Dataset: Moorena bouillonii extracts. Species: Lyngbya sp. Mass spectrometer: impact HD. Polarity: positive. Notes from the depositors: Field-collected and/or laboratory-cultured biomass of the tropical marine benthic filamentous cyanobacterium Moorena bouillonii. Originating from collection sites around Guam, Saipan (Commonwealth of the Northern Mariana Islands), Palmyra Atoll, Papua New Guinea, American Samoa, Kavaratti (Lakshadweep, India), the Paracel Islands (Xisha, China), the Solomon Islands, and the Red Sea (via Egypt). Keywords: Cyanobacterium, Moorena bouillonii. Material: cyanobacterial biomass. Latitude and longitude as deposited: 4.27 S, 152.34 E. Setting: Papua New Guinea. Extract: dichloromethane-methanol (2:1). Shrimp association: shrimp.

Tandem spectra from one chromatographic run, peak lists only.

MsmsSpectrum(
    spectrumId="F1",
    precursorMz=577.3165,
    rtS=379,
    masses=[117.043,507.275,508.276,534.254,535.267,536.271,537.278,549.318,575.428,577.316],
    heights=[0.04,0.05,0.03,0.03,0.73,0.26,0.04,0.03,0.02,1.00]
)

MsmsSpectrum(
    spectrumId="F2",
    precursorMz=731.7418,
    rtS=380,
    masses=[284.282,366.365,367.368,368.372],
    heights=[0.12,1.00,0.28,0.04]
)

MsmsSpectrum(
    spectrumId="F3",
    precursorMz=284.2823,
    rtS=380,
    masses=[85.034,88.044,100.046,102.063,107.058,109.074,116.079,123.054,158.130,200.181,211.116,240.251,282.204,284.282],
    heights=[0.03,0.03,0.02,0.13,0.03,0.02,0.04,0.02,0.02,0.03,0.03,0.04,0.02,1.00]
)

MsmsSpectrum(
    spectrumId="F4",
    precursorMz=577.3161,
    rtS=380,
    masses=[117.043,435.250,447.220,461.226,507.271,508.273,534.257,535.269,536.272,537.273,549.320,575.302,575.430,577.315],
    heights=[0.06,0.03,0.03,0.04,0.08,0.03,0.06,0.66,0.33,0.05,0.04,0.02,0.03,1.00]
)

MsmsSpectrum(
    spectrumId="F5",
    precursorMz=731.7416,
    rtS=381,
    masses=[284.282,366.365,367.368,368.371],
    heights=[0.13,1.00,0.25,0.04]
)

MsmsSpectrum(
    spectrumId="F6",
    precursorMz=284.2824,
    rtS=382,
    masses=[88.045,95.056,102.062,130.097,144.114,145.078,186.163,240.252,284.282],
    heights=[0.05,0.03,0.12,0.04,0.03,0.02,0.03,0.05,1.00]
)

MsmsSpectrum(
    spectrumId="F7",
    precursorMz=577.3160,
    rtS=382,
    masses=[117.044,231.104,447.214,461.228,507.275,508.276,533.254,534.258,535.267,536.274,537.272,549.317,575.424,577.316],
    heights=[0.07,0.05,0.04,0.03,0.08,0.04,0.03,0.05,0.59,0.26,0.04,0.03,0.05,1.00]
)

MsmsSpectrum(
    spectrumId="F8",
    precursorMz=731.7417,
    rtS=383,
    masses=[284.282,366.365,367.368,368.372],
    heights=[0.13,1.00,0.28,0.04]
)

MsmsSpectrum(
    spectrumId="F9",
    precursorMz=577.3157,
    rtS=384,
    masses=[117.043,231.102,435.248,447.211,461.227,507.272,508.286,535.269,536.272,537.270,549.322,575.298,575.423,577.316],
    heights=[0.06,0.03,0.03,0.03,0.04,0.05,0.03,0.64,0.22,0.05,0.02,0.02,0.03,1.00]
)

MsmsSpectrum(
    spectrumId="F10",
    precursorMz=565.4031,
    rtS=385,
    masses=[105.042,106.004,119.059,133.040,134.043,139.087,145.078,157.078,185.113,197.114,203.125,204.129,215.126,400.278],
    heights=[0.07,0.07,0.09,1.00,0.13,0.08,0.09,0.12,0.11,0.07,0.51,0.08,0.10,0.09]
)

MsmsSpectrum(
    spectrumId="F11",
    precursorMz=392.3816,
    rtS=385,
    masses=[95.056,97.035,107.056,111.089,114.065,128.081,135.092,148.999,149.109,184.149,275.260,293.270,310.303,392.381],
    heights=[0.06,0.06,0.06,0.05,0.05,0.07,0.07,0.21,0.05,0.07,0.06,0.07,0.08,1.00]
)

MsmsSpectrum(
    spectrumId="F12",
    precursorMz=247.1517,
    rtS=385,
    masses=[83.030,107.033,124.061,125.064,148.064,165.092],
    heights=[0.07,0.03,1.00,0.06,0.15,0.15]
)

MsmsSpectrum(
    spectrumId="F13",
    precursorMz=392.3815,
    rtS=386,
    masses=[97.071,100.045,109.074,111.052,111.088,125.070,128.082,135.093,139.085,149.002,275.260,310.298,312.313,392.381],
    heights=[0.05,0.05,0.06,0.05,0.04,0.06,0.04,0.04,0.04,0.15,0.04,0.10,0.08,1.00]
)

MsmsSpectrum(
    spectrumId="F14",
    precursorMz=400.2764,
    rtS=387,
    masses=[189.053,298.297,370.245,400.275],
    heights=[0.04,0.07,0.08,1.00]
)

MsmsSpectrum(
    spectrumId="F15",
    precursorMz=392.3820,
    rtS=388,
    masses=[83.054,93.040,95.055,97.071,111.052,121.075,123.090,135.091,149.000,163.125,275.259,310.302,312.315,392.381],
    heights=[0.10,0.04,0.04,0.09,0.04,0.10,0.04,0.06,0.08,0.04,0.06,0.10,0.19,1.00]
)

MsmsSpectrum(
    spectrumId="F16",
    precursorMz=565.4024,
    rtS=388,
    masses=[105.041,109.073,119.059,133.040,134.044,139.087,145.077,147.093,157.078,171.095,185.113,203.124,204.127,400.281],
    heights=[0.13,0.09,0.11,1.00,0.12,0.12,0.12,0.10,0.15,0.10,0.11,0.49,0.10,0.21]
)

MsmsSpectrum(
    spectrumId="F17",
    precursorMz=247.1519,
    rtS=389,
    masses=[83.028,107.034,108.035,124.061,125.064,148.064,165.091,189.094],
    heights=[0.04,0.08,0.03,1.00,0.03,0.21,0.12,0.04]
)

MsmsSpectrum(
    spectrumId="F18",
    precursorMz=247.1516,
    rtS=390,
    masses=[83.030,107.032,124.061,125.065,148.063,165.093,166.093,189.092],
    heights=[0.03,0.05,1.00,0.06,0.20,0.10,0.04,0.07]
)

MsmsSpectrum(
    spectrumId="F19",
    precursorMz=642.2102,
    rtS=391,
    masses=[223.047,225.027,237.063,238.065,266.985,281.038,284.998,299.049,300.051,355.061,356.062,357.059,359.021,371.093],
    heights=[0.21,0.12,0.77,0.17,0.18,0.15,0.36,0.49,0.13,1.00,0.31,0.20,0.27,0.12]
)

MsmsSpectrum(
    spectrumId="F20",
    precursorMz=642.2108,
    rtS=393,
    masses=[223.047,225.027,237.063,238.064,281.038,284.998,299.051,355.061,356.060,357.060,359.020,371.092,639.439,640.445],
    heights=[0.29,0.15,0.89,0.22,0.18,0.36,0.50,1.00,0.38,0.23,0.22,0.19,0.17,0.16]
)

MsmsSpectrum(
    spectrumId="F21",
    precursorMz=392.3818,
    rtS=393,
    masses=[95.055,97.071,128.080,134.071,135.076,149.000,310.297,312.316,313.316,322.243,323.250,324.252,392.382],
    heights=[0.03,0.03,0.03,1.00,0.07,0.13,0.04,0.34,0.08,0.33,0.33,0.04,0.23]
)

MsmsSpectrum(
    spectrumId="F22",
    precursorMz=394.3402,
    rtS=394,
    masses=[134.071,135.074,312.315,313.316,322.244,323.248,324.252,394.340],
    heights=[0.13,0.01,0.04,0.01,0.03,0.03,0.01,1.00]
)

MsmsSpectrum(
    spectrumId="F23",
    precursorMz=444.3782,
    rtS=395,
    masses=[107.021,108.024,112.084,256.249,257.253,338.332,339.334,340.336,444.379],
    heights=[0.18,0.04,0.10,1.00,0.14,0.86,0.18,0.03,0.09]
)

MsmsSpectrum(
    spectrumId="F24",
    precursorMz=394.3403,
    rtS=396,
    masses=[134.072,135.075,312.315,322.242,323.249,324.255,394.340],
    heights=[0.15,0.01,0.01,0.03,0.03,0.01,1.00]
)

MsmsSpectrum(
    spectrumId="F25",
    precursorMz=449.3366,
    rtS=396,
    masses=[171.058,187.055,188.059,197.076,199.056,211.057,211.093,221.082,223.092,225.075,235.098,238.081,253.110,449.339],
    heights=[0.20,1.00,0.17,0.24,0.24,0.26,0.23,0.19,0.17,0.60,0.35,0.21,0.31,0.16]
)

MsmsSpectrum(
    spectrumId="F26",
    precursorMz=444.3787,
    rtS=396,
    masses=[97.073,107.020,112.085,139.052,187.057,256.249,257.252,258.255,338.333,339.336,444.379],
    heights=[0.04,0.21,0.10,0.03,0.04,1.00,0.17,0.03,0.74,0.17,0.07]
)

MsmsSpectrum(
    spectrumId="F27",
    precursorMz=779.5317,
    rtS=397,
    masses=[311.249,312.250,355.056,371.096,495.289,496.293,497.298,777.509,779.530],
    heights=[0.04,0.03,0.02,0.02,0.61,0.19,0.03,0.02,1.00]
)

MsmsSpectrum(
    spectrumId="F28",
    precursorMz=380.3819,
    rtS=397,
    masses=[166.102,184.113,298.299,299.301,380.381],
    heights=[0.04,0.06,1.00,0.18,0.40]
)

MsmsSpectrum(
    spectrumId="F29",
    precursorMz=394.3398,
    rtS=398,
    masses=[134.071,135.075,322.243,323.249,324.254,394.340],
    heights=[0.16,0.02,0.03,0.03,0.01,1.00]
)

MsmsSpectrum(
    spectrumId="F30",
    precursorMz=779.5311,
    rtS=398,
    masses=[237.207,284.998,299.049,311.246,355.062,356.062,359.019,495.289,496.293,497.295,779.531],
    heights=[0.02,0.02,0.03,0.05,0.06,0.03,0.03,0.64,0.16,0.02,1.00]
)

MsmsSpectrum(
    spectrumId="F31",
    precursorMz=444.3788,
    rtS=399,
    masses=[107.021,112.085,139.052,187.058,256.249,257.252,338.332,339.332,340.333,444.380],
    heights=[0.16,0.12,0.04,0.04,1.00,0.21,0.67,0.21,0.03,0.08]
)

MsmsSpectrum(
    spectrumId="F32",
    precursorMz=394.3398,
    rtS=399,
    masses=[134.071,135.075,322.242,323.249,324.253,394.340],
    heights=[0.16,0.02,0.03,0.04,0.01,1.00]
)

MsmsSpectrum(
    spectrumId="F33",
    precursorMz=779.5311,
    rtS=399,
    masses=[223.046,299.049,311.247,355.062,356.060,357.058,359.019,371.092,495.289,496.292,497.296,779.531],
    heights=[0.03,0.03,0.04,0.07,0.03,0.02,0.02,0.02,0.63,0.18,0.03,1.00]
)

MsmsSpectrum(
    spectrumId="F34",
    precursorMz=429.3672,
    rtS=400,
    masses=[109.072,135.056,137.071,149.073,163.091,165.070,166.072,175.091,177.070,191.087,201.107,205.104,219.122,429.370],
    heights=[0.05,0.06,0.05,0.13,0.16,1.00,0.16,0.05,0.24,0.12,0.05,0.13,0.06,0.12]
)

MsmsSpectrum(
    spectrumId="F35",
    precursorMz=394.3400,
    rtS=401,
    masses=[134.071,135.075,322.243,323.249,324.253,394.340],
    heights=[0.16,0.02,0.03,0.04,0.01,1.00]
)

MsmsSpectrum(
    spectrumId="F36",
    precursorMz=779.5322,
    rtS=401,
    masses=[223.046,284.997,299.050,311.249,355.060,356.061,357.060,359.018,371.094,429.083,495.290,496.292,497.299,779.531],
    heights=[0.03,0.02,0.04,0.04,0.08,0.04,0.02,0.03,0.03,0.02,0.64,0.18,0.03,1.00]
)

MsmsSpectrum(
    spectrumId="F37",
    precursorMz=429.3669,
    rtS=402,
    masses=[137.072,149.072,163.089,164.093,165.069,166.073,175.091,177.070,187.090,189.107,191.087,205.105,219.122,429.369],
    heights=[0.07,0.10,0.22,0.05,1.00,0.12,0.07,0.16,0.06,0.05,0.21,0.12,0.12,0.17]
)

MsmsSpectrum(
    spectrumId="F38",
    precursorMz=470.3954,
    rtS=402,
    masses=[83.052,97.071,107.021,111.090,112.084,128.084,135.093,153.102,247.225,265.239,282.266,364.349,365.351,470.394],
    heights=[0.03,0.03,0.28,0.05,0.15,0.05,0.07,0.04,0.04,0.05,0.13,1.00,0.42,0.13]
)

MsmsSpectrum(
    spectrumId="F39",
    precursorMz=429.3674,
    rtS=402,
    masses=[135.055,137.070,149.073,163.090,165.069,166.073,175.091,177.070,177.107,191.087,205.103,219.121,233.138,429.367],
    heights=[0.05,0.07,0.10,0.22,1.00,0.14,0.05,0.20,0.04,0.21,0.15,0.12,0.05,0.13]
)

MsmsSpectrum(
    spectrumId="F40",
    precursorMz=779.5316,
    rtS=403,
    masses=[223.047,284.997,299.050,341.007,355.061,356.061,357.058,359.019,371.093,372.094,429.084,495.289,496.294,779.532],
    heights=[0.08,0.05,0.13,0.04,0.29,0.11,0.09,0.12,0.09,0.04,0.07,0.66,0.17,1.00]
)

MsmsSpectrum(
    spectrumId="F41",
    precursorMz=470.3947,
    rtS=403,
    masses=[100.084,107.021,109.075,112.085,139.087,149.108,247.232,282.268,364.348,365.352,366.356,470.395],
    heights=[0.05,0.23,0.04,0.07,0.03,0.03,0.04,0.10,1.00,0.24,0.06,0.14]
)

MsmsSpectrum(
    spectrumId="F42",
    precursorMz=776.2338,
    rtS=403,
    masses=[223.047,284.998,299.050,311.248,312.250,355.061,356.062,357.059,359.019,360.020,371.093,429.082,495.289,496.293],
    heights=[0.15,0.13,0.29,0.42,0.08,0.63,0.23,0.10,0.24,0.08,0.19,0.14,1.00,0.18]
)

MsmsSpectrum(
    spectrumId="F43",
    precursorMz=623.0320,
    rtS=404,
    masses=[289.931,331.943,351.952,393.964,413.971,415.966,455.983,457.978,475.990,477.985,540.004,541.007,558.015,623.031],
    heights=[0.07,0.12,0.08,0.22,0.15,0.13,0.20,0.06,0.22,0.38,0.91,0.10,0.30,1.00]
)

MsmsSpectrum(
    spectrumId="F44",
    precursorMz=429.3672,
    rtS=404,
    masses=[137.072,149.072,163.090,165.069,166.073,175.091,177.071,187.092,191.089,205.103,219.120,233.137,275.184,429.365],
    heights=[0.04,0.12,0.17,1.00,0.13,0.10,0.18,0.04,0.14,0.21,0.13,0.05,0.04,0.13]
)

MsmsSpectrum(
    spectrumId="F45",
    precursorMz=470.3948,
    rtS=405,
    masses=[81.038,107.021,108.025,112.086,123.090,135.093,206.140,247.227,265.240,282.264,364.348,365.352,366.360,470.397],
    heights=[0.03,0.22,0.04,0.06,0.07,0.05,0.04,0.04,0.04,0.08,1.00,0.30,0.05,0.15]
)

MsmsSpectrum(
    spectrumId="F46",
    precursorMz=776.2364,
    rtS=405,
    masses=[223.046,284.999,299.050,311.248,312.250,355.061,356.062,357.060,359.019,360.021,371.093,429.082,495.289,496.293],
    heights=[0.14,0.09,0.18,0.45,0.09,0.47,0.17,0.09,0.19,0.08,0.11,0.11,1.00,0.19]
)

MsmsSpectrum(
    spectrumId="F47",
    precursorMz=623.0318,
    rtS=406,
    masses=[289.931,331.944,351.951,393.964,413.971,415.966,455.982,457.979,475.989,477.985,540.004,541.007,558.015,623.033],
    heights=[0.07,0.12,0.10,0.23,0.13,0.13,0.20,0.06,0.23,0.37,0.96,0.11,0.31,1.00]
)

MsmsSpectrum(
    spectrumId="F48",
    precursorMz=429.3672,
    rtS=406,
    masses=[135.055,149.073,159.093,163.090,165.069,166.072,175.090,177.070,191.087,201.110,205.104,219.121,233.136,429.366],
    heights=[0.05,0.16,0.05,0.17,1.00,0.14,0.06,0.15,0.14,0.04,0.16,0.10,0.04,0.12]
)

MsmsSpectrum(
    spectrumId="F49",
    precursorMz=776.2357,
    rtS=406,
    masses=[223.045,284.997,299.050,300.050,311.247,355.060,356.060,357.060,359.021,360.020,371.093,429.081,495.289,496.291],
    heights=[0.19,0.13,0.37,0.13,0.45,0.83,0.25,0.16,0.30,0.11,0.17,0.18,1.00,0.20]
)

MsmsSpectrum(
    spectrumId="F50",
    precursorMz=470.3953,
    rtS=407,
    masses=[83.052,97.071,100.048,107.020,112.083,247.228,248.227,282.271,364.349,365.351,366.361,389.313,467.386,470.391],
    heights=[0.04,0.04,0.04,0.19,0.08,0.03,0.03,0.08,1.00,0.21,0.07,0.04,0.05,0.12]
)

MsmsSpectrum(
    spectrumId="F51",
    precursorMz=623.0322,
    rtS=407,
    masses=[289.931,331.944,351.951,393.963,413.971,415.967,455.983,457.978,475.990,477.985,540.004,541.008,558.015,623.032],
    heights=[0.06,0.13,0.10,0.21,0.14,0.12,0.18,0.06,0.22,0.36,0.93,0.10,0.32,1.00]
)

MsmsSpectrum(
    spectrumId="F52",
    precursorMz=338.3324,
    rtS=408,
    masses=[83.055,97.072,100.047,102.062,107.056,125.069,135.093,149.109,157.078,191.159,256.250,257.252,296.320,338.331],
    heights=[0.12,0.16,0.15,0.10,0.10,0.12,0.12,0.10,0.13,0.09,1.00,0.22,0.10,0.23]
)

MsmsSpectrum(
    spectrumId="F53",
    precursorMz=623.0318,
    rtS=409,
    masses=[289.930,331.944,351.950,393.964,413.971,415.966,455.983,457.979,475.990,477.985,540.004,541.008,558.014,623.032],
    heights=[0.06,0.12,0.08,0.22,0.14,0.12,0.19,0.05,0.21,0.37,0.93,0.10,0.31,1.00]
)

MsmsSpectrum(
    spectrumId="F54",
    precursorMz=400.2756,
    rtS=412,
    masses=[107.057,400.276],
    heights=[0.04,1.00]
)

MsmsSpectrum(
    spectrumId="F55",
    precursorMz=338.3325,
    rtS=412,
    masses=[69.036,83.053,95.055,97.035,109.073,111.052,121.077,135.094,143.061,163.125,256.248,257.251,296.320,338.333],
    heights=[0.12,0.10,0.13,0.07,0.06,0.07,0.07,0.09,0.11,0.07,1.00,0.14,0.07,0.40]
)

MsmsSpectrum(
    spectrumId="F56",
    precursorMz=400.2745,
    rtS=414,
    masses=[397.347,398.284,400.275],
    heights=[0.06,0.04,1.00]
)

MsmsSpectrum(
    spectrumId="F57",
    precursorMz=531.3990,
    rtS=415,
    masses=[107.058,147.094,161.111,189.073,191.085,192.086,209.096,209.121,253.088,254.102,529.409],
    heights=[0.05,0.06,0.05,0.05,1.00,0.09,0.13,0.04,0.08,0.06,0.09]
)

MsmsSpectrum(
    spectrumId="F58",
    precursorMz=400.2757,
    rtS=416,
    masses=[109.036,185.111,362.253,400.276],
    heights=[0.05,0.04,0.03,1.00]
)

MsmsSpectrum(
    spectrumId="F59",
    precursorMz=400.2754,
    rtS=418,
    masses=[211.133,400.275],
    heights=[0.03,1.00]
)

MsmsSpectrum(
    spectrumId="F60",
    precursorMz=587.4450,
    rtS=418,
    masses=[145.077,159.097,163.088,163.124,165.105,171.095,173.112,191.124,287.224,288.229,319.217,558.017,585.434,587.452],
    heights=[0.13,0.11,0.10,0.27,0.23,0.10,0.44,0.19,1.00,0.20,0.23,0.51,0.12,0.18]
)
